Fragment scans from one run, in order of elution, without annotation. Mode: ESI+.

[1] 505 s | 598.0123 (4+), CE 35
584.5150 10000
1963.3436 7427
1976.1174 7217
1989.1741 6152
1958.5162 5649
1927.2332 5508
1978.0496 4932
1930.9832 4521
1968.1600 4451
1911.2673 2415
585.6082 2085
572.5104 2052
1928.7186 1799
1861.8522 1710
1992.7250 1584
1980.3386 1499
577.0561 1417
1875.8069 1412

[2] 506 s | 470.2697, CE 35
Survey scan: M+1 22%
452.2808 10000
434.3048 9429
232.1652 5767
332.3683 3181
350.2795 2126
416.3199 2119
291.2545 1814
314.2598 1399
456.3913 943
234.0322 850
308.3146 847
396.1971 843
216.1227 812
457.2457 807
398.3342 759
344.1888 735
440.3096 717
380.2931 712

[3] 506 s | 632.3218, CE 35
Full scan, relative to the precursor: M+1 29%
614.3514 10000
596.4495 7363
394.2799 2419
578.4372 2158
434.3077 1711
494.4607 1578
620.1191 1541
618.3445 1418
470.3875 1377
619.0909 1370
232.1712 963
452.3838 877
542.3727 692
512.4246 668
332.2224 662
617.3350 657
291.2277 626
278.3479 583

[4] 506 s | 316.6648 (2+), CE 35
307.6964 10000
298.7065 2500
226.5728 451
308.4986 411
235.6649 399
470.3820 320
452.3891 286
289.7675 182
144.8855 145
434.2965 144
217.6918 136
162.9197 103

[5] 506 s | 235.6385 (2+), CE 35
226.6485 10000
217.5848 1207
179.1440 740
308.3306 329
188.8911 176
206.8174 161
229.5353 122
290.1776 105

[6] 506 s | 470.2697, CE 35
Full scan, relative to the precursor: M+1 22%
434.3049 10000
452.3244 9375
435.3118 7451
453.3050 7139
232.0592 5684
332.2507 3018
350.2250 1747
333.3078 1603
233.1310 1510
308.2986 1437
416.3807 1433
417.3703 1387
351.2788 1155
457.8877 1151
291.3137 1144
234.2103 961
344.1871 906
216.0754 894

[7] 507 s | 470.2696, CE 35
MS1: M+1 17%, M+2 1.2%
452.3045 10000
434.3544 8491
232.1961 4028
332.2396 2489
416.2628 1879
291.3027 1455
344.3334 1436
350.3098 1362
308.2193 1340
234.1254 1326
272.1807 606
458.2130 527
398.3097 474
347.3259 436
296.2391 387
290.3494 337
289.1247 334
216.2307 326

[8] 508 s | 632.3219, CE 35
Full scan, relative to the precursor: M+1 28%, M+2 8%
614.4285 10000
596.4284 9385
494.4412 2625
578.4899 2214
394.3285 2045
232.1062 1624
470.3113 1203
618.6203 1194
560.4036 1161
434.3531 905
476.3896 789
512.3344 786
396.3231 751
506.3248 688
378.3120 621
234.1740 554
332.3874 538
291.3257 534

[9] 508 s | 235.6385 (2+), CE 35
226.5868 10000
217.5692 1072
179.1098 370
308.3151 225
290.1482 159
189.0155 116

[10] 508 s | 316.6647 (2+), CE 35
307.7067 10000
298.6872 2019
226.6734 683
470.3641 375
452.3473 334
235.6725 219
217.7345 215
289.6262 163
144.9788 117
304.2947 115

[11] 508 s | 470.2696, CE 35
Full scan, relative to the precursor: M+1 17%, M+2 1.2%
453.4090 10000
435.3582 9092
434.3037 6958
452.3338 6172
232.1763 4910
332.2971 3110
417.3311 2335
233.1198 2120
291.3193 1758
350.2241 1569
333.2970 1545
234.2491 1357
235.2123 1165
351.2462 1081
416.2621 1013
309.3470 992
292.1385 887
345.3260 877

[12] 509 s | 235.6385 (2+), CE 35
226.5433 10000
217.5968 1572
179.0621 288
290.2875 244
144.9156 128
308.3114 114

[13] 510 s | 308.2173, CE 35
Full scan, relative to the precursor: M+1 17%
290.2049 10000
272.1526 7344
234.2037 1942
203.1405 1506
298.9419 1427
239.1687 1353
254.2232 1078
185.0414 1055
188.1916 1028
170.0466 777
291.2687 695
146.0776 610
216.1486 607
273.2251 569
129.0831 565
221.2305 468
219.1714 420
261.1768 211

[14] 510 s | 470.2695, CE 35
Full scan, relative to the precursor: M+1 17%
452.3275 10000
434.3319 9897
232.1427 5127
453.3228 4680
435.3137 4373
332.2885 3826
350.2970 2219
416.3148 1915
291.3242 1724
308.2610 1539
234.1729 1371
344.2730 1035
233.1727 1022
333.3621 965
417.4331 961
216.1911 809
351.3582 690
398.4181 659

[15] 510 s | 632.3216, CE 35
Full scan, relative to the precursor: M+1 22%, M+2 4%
597.4380 10000
615.3644 8408
596.3359 3745
619.6887 3481
579.4548 3081
495.3753 2922
611.7383 1716
435.3282 1554
395.2811 1550
593.4169 1456
510.4532 1250
507.3594 1157
622.9135 1085
616.0740 1053
561.3902 1049
606.0430 1020
233.1346 972
291.3290 972

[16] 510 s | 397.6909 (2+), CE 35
388.7281 10000
379.7548 2903
307.7606 908
370.6949 789
632.4905 570
614.3683 546
316.7738 434
389.3720 408
518.3549 280
452.5068 266
470.2805 263
309.9819 250
596.3135 225
232.7557 182
362.1270 176
289.8394 163
352.8281 152
357.7303 144

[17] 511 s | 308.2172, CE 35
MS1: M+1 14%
290.2288 10000
272.1832 8013
234.1896 1697
298.7877 1453
203.1406 1421
239.2808 1361
254.2343 987
185.1934 957
291.1508 910
221.2076 815
216.2109 733
188.1471 729
129.0623 694
170.2019 494
146.0667 443
273.3281 381
219.1344 242
115.0080 182

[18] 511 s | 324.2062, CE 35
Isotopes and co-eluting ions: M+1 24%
268.2366 10000
212.2180 337

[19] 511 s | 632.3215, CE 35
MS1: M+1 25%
597.5068 10000
615.3111 8374
395.3879 5059
622.4428 3704
617.3754 3118
615.9565 2617
621.4505 2512
620.2959 2472
608.3828 2443
584.2326 2125
579.0819 1923
233.1737 1772
624.5200 1765
234.2633 1761
609.4916 1582
623.7028 1558
232.0544 1523
612.7205 1447

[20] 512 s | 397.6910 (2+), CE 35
388.7305 10000
379.7782 2281
307.7178 1636
632.4185 996
596.4905 867
380.4221 766
614.5705 688
389.4297 624
370.7560 442
298.6883 356
386.0966 347
316.7279 325
289.8004 305
342.9864 280
362.0055 245
280.5667 187
421.3814 180
722.9302 173

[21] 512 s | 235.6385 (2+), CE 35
226.6500 10000
217.6219 1350
218.2257 278
290.2516 258
308.2872 243

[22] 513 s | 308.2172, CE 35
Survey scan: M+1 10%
290.2269 10000
272.1869 7324
234.2086 1936
203.1182 1647
239.1777 1490
185.1002 1387
298.7112 1075
188.0905 989
291.1910 789
221.1647 695
170.1716 687
254.1833 675
146.1375 670
216.2195 614
129.1103 474
219.2346 356
273.2230 306
155.1258 259

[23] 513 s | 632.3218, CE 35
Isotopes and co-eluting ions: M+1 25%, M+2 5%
597.3576 10000
615.3973 9209
579.3069 3064
596.3382 2207
622.1623 2186
620.0524 2000
609.1555 1907
614.4332 1868
621.0397 1437
395.2444 1267
435.1919 1171
513.5381 1055
616.3436 1051
291.3087 1040
619.4358 948
495.2822 922
394.2890 904
232.1626 889

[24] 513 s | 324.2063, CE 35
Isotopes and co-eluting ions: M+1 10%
268.1492 10000
212.1729 370

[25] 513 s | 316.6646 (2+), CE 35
307.8568 10000
298.6846 1120
299.2921 706
226.7676 470
452.3747 205
289.6511 177
470.4482 168
471.4091 153
434.3675 120
453.3509 103
144.9325 102

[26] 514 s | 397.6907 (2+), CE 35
388.7260 10000
379.6699 3374
307.6379 2068
316.7034 797
614.2580 757
632.4714 704
370.7694 680
298.7836 575
452.3360 300
596.4982 241
144.8994 238
389.5253 205
226.6226 203
356.7025 195
470.2442 179
385.1985 151
380.3655 146
519.5546 135

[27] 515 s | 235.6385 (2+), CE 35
226.5689 10000
217.6658 1285
308.2619 303
290.3493 170
144.9367 107

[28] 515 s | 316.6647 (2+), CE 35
307.9468 10000
298.8624 1432
226.6003 323
308.7127 193
311.7477 151
471.4554 144
452.3956 125
218.0744 124
435.6266 122
235.7252 119
470.5151 118
453.3665 108

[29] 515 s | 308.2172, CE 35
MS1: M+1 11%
291.2236 10000
273.1579 9155
204.1235 1199
235.1622 994
255.2762 955
292.3510 825
240.2407 746
189.1100 740
290.3043 663
184.9547 623
300.1273 586
171.2076 486
203.1184 468
219.0461 435
222.2336 428
186.1505 424
129.0713 419
217.2373 413

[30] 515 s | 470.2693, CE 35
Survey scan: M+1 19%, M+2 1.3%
454.3811 10000
436.3912 8062
453.2404 4834
435.4024 4353
232.1916 2196
418.4422 2123
233.1868 2026
462.9748 1998
234.1293 1904
333.3356 1659
334.3690 1639
455.4355 1548
458.1129 1432
447.7779 1224
309.2099 1015
332.3505 995
452.2255 956
417.3687 949

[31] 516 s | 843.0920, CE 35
824.9982 10000
812.5422 8877
752.7090 6738
695.8071 5435
799.5809 5425
790.9568 3335
807.0790 3137
782.2593 2952
821.2059 2681
815.5110 1183
647.6137 919
793.8334 748

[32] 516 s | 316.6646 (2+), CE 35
307.8566 10000
298.8184 1989
226.7685 441
470.3268 271
452.3679 230
235.6493 171
217.7893 171
144.9218 122
435.3072 103

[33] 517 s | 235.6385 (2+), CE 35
226.6233 10000
217.6343 1511
290.2823 244
308.1936 237
144.8326 138

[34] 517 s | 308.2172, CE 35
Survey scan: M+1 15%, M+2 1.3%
291.2372 10000
273.1701 7676
204.1232 1393
255.0929 1279
235.1546 1156
189.1715 1041
272.0769 943
240.2596 844
292.2839 794
186.1492 728
185.0526 695
234.1850 657
217.1721 640
299.6816 629
203.1442 585
239.1855 581
188.1529 569
274.1090 471

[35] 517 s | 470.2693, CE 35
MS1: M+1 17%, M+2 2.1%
454.4774 10000
436.4574 9219
458.2991 6099
232.1449 4490
234.2151 3413
334.2724 2690
459.9646 2482
417.7119 2480
435.4613 2208
462.8741 1628
451.0999 1411
233.2104 1236
236.2131 1207
218.1759 1165
352.3320 1103
431.7812 1022
434.6693 1017
332.2814 995

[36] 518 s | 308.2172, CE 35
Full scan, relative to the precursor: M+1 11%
291.1870 10000
273.1302 7705
235.0227 1315
299.8421 1262
255.2514 1075
292.2424 928
189.1593 875
240.2234 754
222.2661 667
234.2803 597
186.0679 596
203.1000 584
204.2118 541
130.1451 455
217.1211 395
184.9593 355
274.0369 257
200.0700 230

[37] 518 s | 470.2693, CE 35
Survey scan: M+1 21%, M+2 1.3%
453.2646 10000
454.3817 9302
435.3488 6357
436.2968 5137
232.0977 4133
333.3170 3433
234.1358 3081
233.0984 2666
351.3683 2017
417.1599 1685
460.2196 1627
434.7176 1588
334.3506 1509
446.3650 1337
291.2909 1227
461.1280 1055
418.3899 1002
458.3687 862

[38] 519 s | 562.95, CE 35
534.4905 10000
529.8893 8726
553.6368 6958
551.0925 6646
540.3427 5562
538.4526 5122
541.3546 3389
544.2255 3230
551.8754 1803
460.6876 1589
556.1511 518
549.4501 382
552.7835 382

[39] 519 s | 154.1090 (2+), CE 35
113.9024 10000
145.5949 3206
136.0945 1056
133.8842 809
111.7912 801
112.8311 728
110.8277 624
96.1196 540
95.0022 424
92.9917 396
125.8986 306
132.3427 236
137.1702 154
127.0447 126

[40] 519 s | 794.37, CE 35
740.5459 10000
758.4865 8872
775.9223 4182
780.7521 2573
668.3819 2003
776.7076 1768
782.1008 1737
394.2053 1685
632.2332 1537
755.9605 1453
656.2277 1385
561.3383 1147
527.2061 1033
434.3793 967
722.5462 856
417.1296 657
558.2188 501
571.0317 482

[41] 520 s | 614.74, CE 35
597.4721 10000
596.3884 6489
602.0251 5547
600.7620 4543
586.1235 3528
594.2355 3525
571.4194 3208
605.1089 2795
583.4778 2549
602.9830 2299
570.7738 2228
560.0073 2108
603.8530 1691
561.3062 1667
578.3342 1394
606.5497 1348
553.3373 1039
537.3762 1002

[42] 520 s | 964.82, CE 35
946.3237 10000
940.2219 3892
842.1838 2537

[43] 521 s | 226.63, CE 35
208.8316 10000
175.9492 7505
221.0622 6104
185.0146 5928
208.1831 5532
218.2680 4004
195.1291 1320
136.0294 798
107.0093 755
180.9986 648
196.0941 593
158.8384 536
197.7957 385
107.9691 296
203.1434 273
155.0577 254
185.8682 245
137.0155 206

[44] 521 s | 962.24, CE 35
916.7668 10000
944.2352 7495
871.1992 6289
880.9943 5781
915.5480 2927

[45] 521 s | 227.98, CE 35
186.9413 10000
207.1663 253
210.8449 243
213.1492 226
197.1733 224
135.1170 208
169.0683 204
194.9999 155
199.9419 151
167.1588 111
210.0435 109

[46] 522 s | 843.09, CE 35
824.6379 10000
829.3047 8633
820.0906 4663
813.6379 2971
794.0770 2893
818.5068 2710
707.9811 2261
791.9819 1148
646.4835 962
611.4654 938
752.8926 582
393.4344 553

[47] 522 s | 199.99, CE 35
158.9145 10000
181.7876 194
176.8190 170
191.2314 128

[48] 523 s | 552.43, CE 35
534.4706 10000
540.6346 4565
538.5033 2781
525.4017 2444
543.3110 2017
524.2172 1726
539.3929 1725
541.7109 1268
531.3496 1143
512.8636 1125
477.8862 1058
492.4327 1016
517.8517 992
506.9649 929
471.7599 847
391.9636 772
510.7067 749
366.3073 663

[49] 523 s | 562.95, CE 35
545.5118 10000
544.5316 6973
551.8607 6772
549.0141 5347
490.4647 3821
537.1505 2717
533.3979 2693
550.7384 2316
509.1105 2291
496.1147 2203
553.4315 2166
534.7392 2152
541.8043 1625
272.9332 860
535.7703 758
433.3330 562
514.2347 382
546.4224 270

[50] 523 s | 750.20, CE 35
696.4024 10000
729.3965 9595
731.6458 7139
737.7568 3374
740.7559 3298
719.5472 2905
725.6992 2374
727.7244 1832
722.0410 1733
726.8135 1676
722.9765 1350
736.8080 1235
732.4850 1049
363.1906 942
612.4970 571
724.1159 441

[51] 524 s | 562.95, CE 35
545.9896 10000
550.0229 8398
551.1454 5605
529.4371 3633
551.8466 3013
553.2659 2864
503.8925 2754
533.2377 2473
532.4265 1787
517.4360 1580
548.8876 1453
480.4108 1349
538.5441 1181
537.5724 1053
544.5239 940
519.1413 880
508.9542 709
536.2769 516

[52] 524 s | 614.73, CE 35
602.0636 10000
603.5242 6899
564.9965 4351
596.1230 4331
597.0790 2377
580.1465 2191
586.9376 2128
594.1603 1639
578.8753 1609
586.3359 1356
519.5949 1238
600.8615 1236
560.7888 1183
574.5355 1083
452.4768 665
605.7007 633
571.9628 580
363.1442 563

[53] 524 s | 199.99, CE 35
158.9148 10000
115.0496 113

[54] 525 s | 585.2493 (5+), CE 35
1983.7083 10000
1913.8660 9692
1963.7340 5640
1843.4513 5195
1911.6262 4685
1992.4144 4302
574.4356 3406
568.1269 3271
575.9980 2396
1935.7546 2365
1990.7478 2283
1937.3822 2125
1955.9465 1886
571.4518 1791
1940.2303 1708
1906.0443 1497
1910.5243 1443
1957.3596 1426

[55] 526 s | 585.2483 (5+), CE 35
1990.4818 10000
1900.4484 5249
1998.1980 5200
574.4003 5054
568.5317 3467
571.1848 3152
1863.6937 2529
1813.8461 1941
1982.0730 1868
1892.1077 1809
1920.2211 1787
567.5253 1752
1950.0414 1580
1967.7650 1186
569.8826 1179
575.3137 1161
1897.2936 1079
1992.8192 1072

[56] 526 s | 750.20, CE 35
737.0758 10000
732.7247 8960
717.8017 8628
731.8101 8149
735.2281 7305
710.2108 5225
725.4412 4275
655.8124 4001
719.7053 3369
696.6287 3159
716.9665 2068
726.3539 2026
740.8043 1769
609.2853 1573
684.5623 381

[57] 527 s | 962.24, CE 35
948.2935 10000
947.2895 3516
910.5434 2710
877.5837 1567

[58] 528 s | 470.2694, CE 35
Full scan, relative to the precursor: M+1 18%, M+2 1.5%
452.3301 10000
434.2593 9443
232.1911 3337
332.3010 2815
416.3646 1659
350.2687 1477
308.2977 1456
291.3170 1107
234.1613 899
344.2148 888
347.0964 786
314.1874 678
216.1939 542
362.2433 521
380.0095 368
398.4266 316
456.4317 286
214.1491 278

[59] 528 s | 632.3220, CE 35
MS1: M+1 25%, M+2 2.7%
596.4623 10000
614.5074 5947
613.8849 3423
494.4467 2583
394.2515 1907
578.4441 1882
232.1388 1753
470.4144 1687
620.1519 1462
452.3552 1403
506.3863 1282
434.3083 1004
617.9933 792
396.2926 720
573.6916 716
512.2949 713
233.9754 670
291.3203 657

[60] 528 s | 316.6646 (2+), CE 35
307.6905 10000
298.7279 2253
226.5970 467
470.4341 457
452.2841 247
235.5984 224
289.7470 204
434.3434 196
217.6944 144
144.8698 117
304.2852 105

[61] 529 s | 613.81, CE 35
595.2885 10000
584.4846 5522
601.4086 4612
589.0985 4502
596.3361 3882
594.0876 2800
586.2886 2729
536.7119 1816
578.5516 1674
600.4233 1517
560.4420 1394
579.3027 1228
572.6232 1215
573.7203 1181
605.4260 1097
505.8170 945
471.3365 746
308.2398 713

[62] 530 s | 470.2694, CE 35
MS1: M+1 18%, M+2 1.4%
452.2942 10000
434.2307 9678
232.0786 4155
332.3187 2732
350.3467 1608
308.2808 1503
416.3300 1470
234.1573 992
344.2379 952
398.3028 775
314.3215 588
216.1795 562
380.1972 497
347.1691 431
290.6985 431
277.2895 322
458.0445 318
272.2656 314

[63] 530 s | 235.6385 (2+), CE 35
226.5732 10000
217.6189 1746
179.0663 723
308.3148 297
290.2964 211
188.9377 126

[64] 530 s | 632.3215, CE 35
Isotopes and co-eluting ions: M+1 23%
596.3348 10000
614.3507 8394
494.4442 2423
394.2523 1772
470.4177 1681
578.4870 1610
232.0999 1438
618.8386 1138
560.3730 1112
603.8974 1041
512.4575 1006
506.2796 883
434.3353 881
619.9116 869
453.3423 766
621.0643 762
452.3096 637
332.2683 578

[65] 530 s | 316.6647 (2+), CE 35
307.6580 10000
298.6896 1979
470.4426 562
226.6925 532
217.7828 325
452.4213 256
235.7166 227
434.2485 126
289.7022 119
308.6307 102
299.5947 101

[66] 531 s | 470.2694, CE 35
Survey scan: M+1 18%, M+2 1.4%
453.3032 10000
435.4059 9351
232.0962 3420
452.2667 3201
417.3388 3013
233.1405 2473
351.3874 1777
345.3036 1578
333.3751 1461
235.1931 1410
332.2872 1344
234.1548 1240
308.3820 916
459.5371 859
292.2677 843
309.2552 837
217.1409 761
315.3806 673

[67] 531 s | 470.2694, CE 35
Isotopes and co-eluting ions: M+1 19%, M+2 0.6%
434.2878 10000
452.3147 9380
232.2052 3987
332.3388 2717
416.4016 1782
350.3421 1625
234.1340 1246
291.3070 1163
344.2006 1102
308.3281 1076
314.3175 626
216.1909 617
398.3765 583
380.3358 559
347.2384 453
362.3275 415
296.2650 409
219.2501 347

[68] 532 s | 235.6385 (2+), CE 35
226.6634 10000
217.5529 1153
179.0852 1024
308.3867 278
290.2252 260
193.8540 137
188.9757 129

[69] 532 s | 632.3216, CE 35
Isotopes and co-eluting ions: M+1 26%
596.3832 10000
614.4041 7031
470.2478 2798
619.0154 2240
394.2418 2152
578.4927 1964
434.2979 1888
494.2792 1814
232.1857 1641
506.4092 1455
560.2870 1343
396.4067 936
378.1382 667
587.1642 636
512.3338 591
615.3793 587
458.2054 583
291.2999 572

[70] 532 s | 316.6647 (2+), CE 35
307.7457 10000
298.7010 2021
226.6821 453
452.5437 375
470.3922 349
304.6530 230
235.5486 151
144.7800 123
289.7846 102

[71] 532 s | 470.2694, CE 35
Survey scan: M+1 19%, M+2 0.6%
453.3186 10000
435.3247 7739
232.1567 2546
434.3463 2191
452.3332 1859
233.1506 1658
333.2698 1401
417.2681 1364
443.3872 1177
462.2660 712
291.2966 657
458.7889 652
315.2129 649
457.9376 640
332.2076 632
308.2645 594
309.3110 533
348.4134 520

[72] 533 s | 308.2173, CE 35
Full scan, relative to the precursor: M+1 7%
290.2060 10000
272.2595 8691
239.2749 1447
234.1561 1417
203.1054 1388
185.1717 1301
298.7590 1185
221.1692 885
254.1946 865
188.1751 759
216.1597 691
170.1171 587
291.2812 552
129.0739 547
273.2914 291
146.1671 290
261.2167 257
112.0963 250

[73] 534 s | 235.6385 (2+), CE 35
226.6732 10000
217.6795 1149
308.1866 301
179.1882 300
193.8206 180
191.4820 109

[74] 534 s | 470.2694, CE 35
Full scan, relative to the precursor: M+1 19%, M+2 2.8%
453.4309 10000
435.3132 8662
459.2957 3433
436.3646 1992
333.2971 1769
232.0130 1656
233.0773 1610
417.4461 1595
345.2394 1486
332.3493 1483
351.2432 1453
434.2725 1237
449.2977 975
438.0781 894
447.6564 821
450.3448 740
291.1767 711
314.1037 693

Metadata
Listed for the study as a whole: food metagenome, blank sample
Instrument: LTQ-FT (Thermo Fisher Scientific)
Run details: food: Honey; organism: food metagenome
Dataset: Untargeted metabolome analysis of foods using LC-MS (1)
